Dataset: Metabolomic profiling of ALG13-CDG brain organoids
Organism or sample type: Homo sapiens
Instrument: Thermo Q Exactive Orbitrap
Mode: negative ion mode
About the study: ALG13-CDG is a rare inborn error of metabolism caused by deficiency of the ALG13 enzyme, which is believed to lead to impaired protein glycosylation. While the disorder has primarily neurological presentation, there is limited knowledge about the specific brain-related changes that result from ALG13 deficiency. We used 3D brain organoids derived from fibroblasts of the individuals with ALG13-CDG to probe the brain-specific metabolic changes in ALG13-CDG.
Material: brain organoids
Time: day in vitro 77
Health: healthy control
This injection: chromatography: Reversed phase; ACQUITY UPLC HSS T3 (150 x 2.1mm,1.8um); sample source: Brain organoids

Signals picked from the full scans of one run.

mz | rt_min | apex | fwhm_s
130.957 | 9.37 | 8.4e5 | 25
298.142 | 9.37 | 7.5e5 | 35
173.011 | 9.38 | 9.7e5 | 13
268.983 | 9.39 | 1.4e6 | 14
133.051 | 9.40 | 1.2e6 | 12
228.965 | 9.41 | 1.0e6 | 12
290.965 | 9.41 | 9.9e5 | 13
78.959 | 9.42 | 5.9e6 | 6
154.928 | 9.42 | 1.3e6 | 28
343.019 | 9.42 | 9.0e5 | 10
270.931 | 9.42 | 8.3e5 | 12
201.017 | 9.42 | 7.5e5 | 17
211.929 | 9.42 | 6.9e5 | 25
87.009 | 9.44 | 1.5e7 | 6
99.009 | 9.44 | 1.0e6 | 46
195.051 | 9.44 | 6.6e5 | 56
171.010 | 9.45 | 5.8e5 | 13
196.092 | 9.45 | 5.7e5 | 46
132.030 | 9.45 | 4.6e5 | 57
171.003 | 9.46 | 6.0e5 | 13
291.988 | 9.46 | 4.5e5 | 50
171.004 | 9.46 | 4.3e5 | 8
234.976 | 9.46 | 9.5e6 | 50
253.009 | 9.46 | 4.4e6 | 14
140.012 | 9.46 | 1.2e6 | 54
273.038 | 9.46 | 6.6e5 | 10
281.004 | 9.46 | 5.5e5 | 15
156.991 | 9.47 | 9.5e5 | 51
213.908 | 9.47 | 8.9e5 | 35
208.950 | 9.49 | 8.9e5 | 46
171.010 | 9.49 | 4.3e5 | 11
235.979 | 9.51 | 6.3e5 | 46
212.911 | 9.51 | 5.5e5 | 44
300.127 | 9.54 | 1.8e6 | 50
317.976 | 9.55 | 1.2e6 | 47
280.168 | 9.55 | 9.1e5 | 27
316.978 | 9.55 | 8.9e5 | 43
271.940 | 9.55 | 7.9e5 | 28
178.973 | 9.56 | 5.7e6 | 45
236.971 | 9.56 | 3.9e6 | 49
217.003 | 9.56 | 2.5e6 | 49
145.062 | 9.56 | 1.4e6 | 53
173.046 | 9.56 | 5.9e5 | 48
144.968 | 9.56 | 5.8e5 | 43
238.969 | 9.56 | 5.7e5 | 47
118.933 | 9.56 | 4.2e5 | 53
216.928 | 9.57 | 9.3e5 | 47
174.947 | 9.58 | 7.2e5 | 44
252.060 | 9.58 | 5.8e5 | 10
117.929 | 9.59 | 5.7e6 | 38
260.976 | 9.59 | 7.7e5 | 22
176.057 | 9.59 | 6.1e5 | 9
307.079 | 9.60 | 1.6e6 | 2
78.919 | 9.60 | 7.0e5 | 10
80.917 | 9.61 | 9.5e5 | 10
216.854 | 9.62 | 8.2e5 | 52
134.047 | 9.63 | 8.2e5 | 49
130.944 | 9.64 | 1.1e7 | 29
121.030 | 9.64 | 5.1e6 | 223
194.095 | 9.64 | 1.8e6 | 46
158.939 | 9.64 | 7.2e5 | 98
138.980 | 9.64 | 4.7e5 | 44
168.991 | 9.65 | 5.9e5 | 22
306.066 | 9.68 | 8.1e5 | 6
217.083 | 9.69 | 4.3e6 | 10
169.062 | 9.69 | 5.3e5 | 168
426.035 | 9.71 | 1.3e6 | 12
410.061 | 9.71 | 7.1e5 | 12
406.002 | 9.71 | 5.9e5 | 10
328.058 | 9.71 | 1.5e7 | 12
404.053 | 9.71 | 3.1e6 | 10
613.161 | 9.71 | 2.2e6 | 6
360.123 | 9.71 | 1.2e6 | 11
635.143 | 9.71 | 1.1e6 | 7
478.091 | 9.71 | 4.4e5 | 9
322.071 | 9.72 | 1.1e6 | 10
361.995 | 9.72 | 4.9e5 | 10
338.066 | 9.73 | 1.5e6 | 12
272.089 | 9.73 | 1.2e6 | 10
304.060 | 9.74 | 2.3e6 | 11
354.060 | 9.74 | 1.1e6 | 15
307.074 | 9.74 | 8.7e5 | 9
362.993 | 9.74 | 6.5e5 | 12
306.083 | 9.75 | 7.8e5 | 12
102.056 | 9.75 | 4.5e5 | 47
95.952 | 9.75 | 4.3e5 | 13
126.020 | 9.76 | 5.1e5 | 17
119.035 | 9.78 | 7.1e6 | 57
75.009 | 9.78 | 2.9e6 | 54
92.975 | 9.78 | 5.6e5 | 49
200.904 | 9.78 | 5.2e5 | 51
146.046 | 9.79 | 6.8e6 | 12
229.012 | 9.79 | 5.8e6 | 20
199.028 | 9.84 | 4.3e5 | 51
72.993 | 9.85 | 1.1e6 | 53
104.044 | 9.85 | 1.1e6 | 47
110.985 | 9.85 | 8.5e5 | 17
319.043 | 9.85 | 6.5e5 | 16
242.873 | 9.86 | 7.1e5 | 46
117.929 | 9.90 | 5.6e6 | 14
240.871 | 9.90 | 1.9e6 | 46
300.049 | 9.90 | 1.8e6 | 13
118.927 | 9.90 | 1.5e6 | 51
117.056 | 9.90 | 1.4e6 | 32
288.120 | 9.90 | 1.3e6 | 9
164.896 | 9.90 | 1.0e6 | 47
158.893 | 9.90 | 9.4e5 | 43
346.295 | 9.90 | 7.1e5 | 46
401.130 | 9.90 | 4.9e5 | 46
155.002 | 9.91 | 1.2e7 | 49
160.062 | 9.91 | 1.8e6 | 10
222.999 | 9.91 | 6.2e5 | 45
232.979 | 9.91 | 4.1e5 | 23
94.981 | 9.92 | 2.1e6 | 42
114.934 | 9.93 | 2.5e6 | 53
236.870 | 9.93 | 7.4e5 | 43
108.996 | 9.94 | 5.1e5 | 23
127.001 | 9.95 | 3.1e6 | 48
162.894 | 9.95 | 2.7e6 | 50
171.030 | 9.95 | 2.5e6 | 44
201.026 | 9.95 | 1.7e6 | 50
238.870 | 9.95 | 1.3e6 | 45
237.871 | 9.95 | 1.2e6 | 46
234.872 | 9.95 | 1.1e6 | 44
239.871 | 9.95 | 7.0e5 | 43
156.002 | 9.95 | 6.5e5 | 47
206.906 | 9.95 | 5.6e5 | 49
305.023 | 9.95 | 4.8e5 | 21
185.043 | 9.96 | 4.6e6 | 44
223.020 | 9.96 | 2.8e6 | 46
172.958 | 9.96 | 1.9e6 | 39
184.986 | 9.96 | 6.7e5 | 47
182.997 | 9.96 | 5.9e5 | 34
156.999 | 9.96 | 4.2e5 | 48
352.158 | 9.97 | 6.1e5 | 16
113.022 | 9.99 | 4.8e5 | 17
130.944 | 10.00 | 1.2e7 | 18
169.012 | 10.00 | 6.7e6 | 23
259.022 | 10.00 | 4.8e6 | 10
197.007 | 10.00 | 1.9e6 | 18
159.894 | 10.00 | 1.7e6 | 51
206.968 | 10.00 | 1.7e6 | 40
213.038 | 10.00 | 1.2e6 | 22
251.015 | 10.00 | 8.8e5 | 19
213.017 | 10.00 | 5.8e5 | 11
203.905 | 10.00 | 5.5e5 | 51
132.924 | 10.01 | 3.7e6 | 68
142.020 | 10.01 | 2.0e6 | 49
204.904 | 10.01 | 1.4e6 | 51
158.893 | 10.02 | 9.3e5 | 9
130.944 | 10.04 | 1.2e7 | 6
289.033 | 10.06 | 1.6e6 | 10
103.040 | 10.09 | 1.4e7 | 10
161.914 | 10.09 | 1.3e7 | 3
146.966 | 10.09 | 1.1e7 | 3
171.987 | 10.10 | 4.2e6 | 5
162.914 | 10.10 | 1.6e6 | 3
181.947 | 10.10 | 1.4e6 | 17
124.984 | 10.11 | 6.6e6 | 3
133.992 | 10.11 | 6.5e6 | 7
174.002 | 10.11 | 7.1e5 | 16
124.984 | 10.14 | 9.7e6 | 8
238.948 | 10.14 | 4.9e5 | 13
163.912 | 10.15 | 5.6e5 | 13
159.965 | 10.16 | 1.7e6 | 13
111.020 | 10.16 | 5.9e5 | 15
155.010 | 10.16 | 4.9e5 | 11
239.946 | 10.16 | 4.7e5 | 12
237.950 | 10.17 | 1.2e6 | 12
207.879 | 10.17 | 9.1e5 | 12
204.879 | 10.17 | 6.2e5 | 12
201.880 | 10.17 | 5.0e5 | 13
240.925 | 10.17 | 4.8e5 | 8
326.193 | 10.18 | 4.9e6 | 12
162.914 | 10.18 | 2.1e6 | 10
376.208 | 10.18 | 9.3e5 | 12
243.899 | 10.18 | 9.0e5 | 7
205.878 | 10.18 | 6.2e5 | 13
159.919 | 10.19 | 1.0e6 | 12
200.859 | 10.19 | 7.5e5 | 16
230.869 | 10.19 | 4.4e5 | 19
119.035 | 10.20 | 4.7e6 | 3
171.987 | 10.22 | 4.4e6 | 6
143.992 | 10.23 | 5.8e6 | 16
130.944 | 10.25 | 1.0e7 | 10
188.018 | 10.25 | 1.4e6 | 17
130.051 | 10.26 | 1.5e6 | 12
171.987 | 10.27 | 5.1e6 | 6
322.044 | 10.30 | 2.0e6 | 17
130.944 | 10.31 | 1.1e7 | 5
169.012 | 10.33 | 6.7e6 | 6
158.893 | 10.33 | 8.9e5 | 5
130.944 | 10.35 | 1.2e7 | 2
744.104 | 10.35 | 4.5e5 | 9
662.102 | 10.36 | 7.9e6 | 8
540.054 | 10.36 | 7.0e5 | 9
237.871 | 10.37 | 1.0e6 | 58
169.012 | 10.38 | 7.5e6 | 3
662.604 | 10.38 | 9.1e5 | 6
239.871 | 10.38 | 5.7e5 | 46
130.944 | 10.41 | 1.3e7 | 4
110.976 | 10.41 | 2.6e6 | 10
194.095 | 10.42 | 1.2e6 | 39
161.894 | 10.42 | 1.0e6 | 132
144.968 | 10.42 | 4.3e5 | 49
178.973 | 10.43 | 3.0e6 | 44
206.968 | 10.43 | 1.6e6 | 61
174.114 | 10.43 | 1.2e6 | 228
202.903 | 10.43 | 1.0e6 | 81
201.905 | 10.43 | 8.8e5 | 80
199.023 | 10.43 | 6.6e5 | 55
155.002 | 10.44 | 1.2e7 | 6
160.893 | 10.44 | 1.8e6 | 182
156.895 | 10.44 | 1.7e6 | 115
240.871 | 10.44 | 1.5e6 | 64
171.028 | 10.44 | 1.2e6 | 29
238.870 | 10.44 | 1.1e6 | 58
158.893 | 10.44 | 1.0e6 | 8
260.976 | 10.44 | 4.7e5 | 28
198.906 | 10.45 | 7.8e5 | 88
139.038 | 10.45 | 4.3e5 | 45
173.046 | 10.45 | 4.2e5 | 64
130.944 | 10.46 | 1.4e7 | 4
156.002 | 10.46 | 6.3e5 | 134
242.873 | 10.46 | 5.8e5 | 52
156.999 | 10.46 | 4.2e5 | 123
185.043 | 10.47 | 4.4e6 | 57
99.926 | 10.47 | 3.0e6 | 224
234.872 | 10.47 | 9.8e5 | 57
116.973 | 10.47 | 5.6e5 | 27
119.035 | 10.48 | 6.6e6 | 54
300.127 | 10.48 | 1.3e6 | 56
104.044 | 10.48 | 1.2e6 | 72
100.934 | 10.49 | 6.5e6 | 73
122.025 | 10.49 | 4.9e6 | 192
72.993 | 10.49 | 1.0e6 | 94
168.067 | 10.49 | 6.5e5 | 201
236.870 | 10.50 | 5.7e5 | 56
199.038 | 10.50 | 4.2e5 | 10
158.893 | 10.51 | 8.9e5 | 5
155.002 | 10.52 | 1.1e7 | 3
174.947 | 10.52 | 4.1e5 | 46
130.944 | 10.53 | 1.4e7 | 9
94.030 | 10.53 | 2.4e6 | 920
162.020 | 10.53 | 8.0e5 | 187
117.929 | 10.58 | 5.4e6 | 81
213.038 | 10.58 | 1.5e6 | 64
158.893 | 10.60 | 8.9e5 | 4
100.004 | 10.60 | 5.6e5 | 39
338.988 | 10.64 | 7.2e5 | 10
288.949 | 10.64 | 4.4e5 | 17
78.959 | 10.65 | 4.7e6 | 39
250.994 | 10.65 | 4.3e6 | 12
266.967 | 10.65 | 4.6e5 | 14
100.934 | 10.69 | 6.8e6 | 23
268.916 | 10.69 | 7.6e5 | 13
278.988 | 10.70 | 1.3e6 | 16
158.893 | 10.71 | 9.0e5 | 7
154.975 | 10.73 | 5.5e5 | 37
250.994 | 10.77 | 2.9e6 | 8
158.893 | 10.77 | 9.9e5 | 6
130.944 | 10.78 | 1.4e7 | 12
184.986 | 10.78 | 7.0e5 | 71
190.072 | 10.85 | 2.4e6 | 9
158.893 | 10.88 | 9.3e5 | 3
115.040 | 10.93 | 1.2e7 | 4
169.012 | 10.95 | 1.1e7 | 71
132.924 | 10.95 | 4.7e6 | 87
116.921 | 10.95 | 4.1e6 | 183
136.040 | 10.95 | 8.6e5 | 296
251.015 | 10.96 | 1.1e6 | 76
174.908 | 10.96 | 6.5e5 | 222
166.018 | 10.96 | 4.5e5 | 9
158.893 | 10.97 | 9.1e5 | 5
130.944 | 11.01 | 1.3e7 | 6
197.043 | 11.01 | 1.6e6 | 12
174.077 | 11.01 | 4.2e5 | 11
88.012 | 11.02 | 2.3e6 | 79
225.038 | 11.02 | 7.0e5 | 10
323.028 | 11.04 | 6.2e6 | 11
130.944 | 11.07 | 1.4e7 | 5
89.013 | 11.07 | 4.8e5 | 60
182.997 | 11.08 | 9.5e5 | 72
158.893 | 11.08 | 8.3e5 | 132
130.944 | 11.15 | 1.3e7 | 12
197.007 | 11.15 | 4.5e6 | 65
176.909 | 11.15 | 9.3e5 | 222
170.015 | 11.15 | 5.9e5 | 75
160.062 | 11.17 | 1.2e6 | 10
170.911 | 11.22 | 5.5e5 | 225
100.934 | 11.24 | 5.9e6 | 7
173.910 | 11.27 | 6.1e5 | 220
87.010 | 11.28 | 4.5e5 | 6
362.050 | 11.30 | 1.0e6 | 18
96.970 | 11.31 | 1.2e7 | 9
133.051 | 11.31 | 2.1e6 | 23
246.135 | 11.32 | 5.0e5 | 123
100.934 | 11.38 | 5.9e6 | 6
216.088 | 11.41 | 7.4e5 | 11
87.045 | 11.42 | 1.0e7 | 21
119.035 | 11.43 | 6.6e6 | 22
96.970 | 11.44 | 1.1e7 | 5
266.076 | 11.46 | 4.9e5 | 8
352.158 | 11.47 | 4.9e6 | 157
204.088 | 11.47 | 1.1e6 | 53
332.199 | 11.47 | 4.9e5 | 63
87.045 | 11.48 | 1.2e7 | 5
390.231 | 11.52 | 6.7e5 | 46
96.970 | 11.53 | 1.0e7 | 6
155.002 | 11.53 | 9.4e6 | 12
119.035 | 11.53 | 5.7e6 | 7
234.135 | 11.53 | 2.1e6 | 174
159.122 | 11.53 | 5.0e5 | 229
87.045 | 11.56 | 1.3e7 | 3
353.161 | 11.57 | 6.9e5 | 56
101.025 | 11.59 | 1.0e7 | 34
230.176 | 11.61 | 6.4e5 | 217
162.023 | 11.63 | 1.0e6 | 10
130.944 | 11.67 | 1.3e7 | 3
101.024 | 11.67 | 1.2e7 | 5
96.970 | 11.67 | 8.9e6 | 12
155.002 | 11.68 | 8.5e6 | 3
119.035 | 11.71 | 6.1e6 | 17
153.019 | 11.73 | 7.6e5 | 36
156.067 | 11.74 | 1.5e6 | 55
212.075 | 11.75 | 8.1e6 | 103
100.934 | 11.75 | 6.3e6 | 11
232.979 | 11.75 | 6.2e5 | 218
101.024 | 11.76 | 1.4e7 | 6
155.002 | 11.76 | 9.2e6 | 5
130.944 | 11.79 | 1.3e7 | 4
233.103 | 11.79 | 4.1e5 | 70
218.140 | 11.80 | 9.2e6 | 103
117.056 | 11.83 | 8.6e6 | 4
172.958 | 11.83 | 3.3e6 | 220
117.056 | 11.86 | 1.0e7 | 9
199.059 | 11.86 | 5.9e5 | 11
155.002 | 11.91 | 8.7e6 | 3
100.934 | 11.91 | 6.2e6 | 3
155.002 | 11.97 | 8.2e6 | 4
100.934 | 11.97 | 6.0e6 | 9
132.924 | 11.97 | 3.8e6 | 6
218.098 | 11.98 | 5.3e5 | 3
317.057 | 12.00 | 1.1e6 | 18
146.082 | 12.01 | 8.8e5 | 10
103.040 | 12.02 | 1.0e7 | 2
437.214 | 12.02 | 3.2e6 | 8
300.106 | 12.02 | 3.0e6 | 10
318.028 | 12.02 | 1.3e6 | 11
316.080 | 12.03 | 5.5e5 | 9
218.139 | 12.05 | 9.1e6 | 4
155.002 | 12.06 | 8.4e6 | 4
254.080 | 12.06 | 6.8e5 | 11
130.944 | 12.08 | 1.3e7 | 13
103.040 | 12.08 | 1.0e7 | 3
129.056 | 12.09 | 3.4e6 | 14
100.934 | 12.11 | 6.0e6 | 5
103.040 | 12.14 | 9.7e6 | 6
122.061 | 12.14 | 6.0e5 | 422
134.025 | 12.14 | 4.1e5 | 294
212.075 | 12.18 | 8.8e6 | 21
155.002 | 12.19 | 8.0e6 | 24
119.035 | 12.21 | 5.7e6 | 39
158.119 | 12.21 | 5.5e6 | 337
132.924 | 12.21 | 3.9e6 | 15
171.066 | 12.21 | 1.1e6 | 116
145.051 | 12.22 | 1.6e6 | 66
184.007 | 12.26 | 4.6e5 | 10
212.075 | 12.27 | 9.6e6 | 7
200.166 | 12.27 | 1.5e6 | 97
428.059 | 12.27 | 6.6e5 | 16
346.055 | 12.28 | 1.0e7 | 13
130.944 | 12.29 | 1.4e7 | 3
132.924 | 12.29 | 4.3e6 | 34
99.045 | 12.29 | 3.6e6 | 56
261.038 | 12.29 | 3.1e6 | 13
147.066 | 12.29 | 2.8e6 | 63
147.030 | 12.29 | 4.2e5 | 16
202.072 | 12.29 | 4.1e5 | 59
130.944 | 12.34 | 1.3e7 | 8
114.093 | 12.34 | 3.5e6 | 88
219.143 | 12.34 | 1.2e6 | 187
147.030 | 12.39 | 5.1e5 | 5
183.028 | 12.42 | 2.6e6 | 57
227.041 | 12.46 | 7.5e5 | 114
100.934 | 12.47 | 6.2e6 | 13
187.061 | 12.47 | 4.3e5 | 114
218.140 | 12.48 | 1.0e7 | 109
141.056 | 12.54 | 9.0e5 | 54
116.921 | 12.56 | 3.5e6 | 180
147.030 | 12.57 | 5.9e5 | 10
147.030 | 12.62 | 7.0e5 | 4
130.944 | 12.64 | 1.3e7 | 11
119.035 | 12.64 | 4.9e6 | 5
115.004 | 12.64 | 1.9e6 | 12
188.093 | 12.64 | 1.2e6 | 45
155.002 | 12.65 | 7.8e6 | 5
181.051 | 12.69 | 2.1e6 | 12
189.077 | 12.71 | 5.2e5 | 73
130.944 | 12.73 | 1.3e7 | 3
